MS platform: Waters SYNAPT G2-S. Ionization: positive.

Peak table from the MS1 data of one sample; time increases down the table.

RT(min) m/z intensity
0.30 158.962 4.9e2
0.38 220.934 3.3e2
0.38 126.092 1.9e2
0.71 203.052 2.2e3
0.77 171.150 2.1e3
0.77 129.066 2.0e3
0.77 154.049 1.7e3
0.77 205.068 1.2e3
0.77 176.127 1.2e3
0.77 241.031 1.0e3
0.77 350.142 8.0e2
0.85 245.149 2.5e3
0.85 142.939 1.4e3
0.85 186.076 6.5e2
0.91 149.046 2.2e3
0.91 341.046 2.1e3
0.91 346.124 1.7e3
0.91 231.098 1.5e3
0.91 212.006 1.4e3
0.91 302.085 1.4e3
0.91 173.056 1.2e3
0.91 238.108 4.7e2
0.99 110.035 1.8e3
0.99 364.062 1.7e3
0.99 250.039 1.4e3
0.99 328.957 1.4e3
0.99 284.074 1.1e3
0.99 159.077 1.1e3
0.99 418.131 1.0e3
0.99 328.187 8.7e2
0.99 173.962 8.1e2
0.99 261.988 7.4e2
0.99 171.113 6.8e2
0.99 145.966 5.2e2
0.99 187.127 3.0e2
1.05 164.071 2.3e3
1.05 212.054 2.2e3
1.05 362.084 2.0e3
1.05 230.012 1.8e3
1.05 224.067 1.6e3
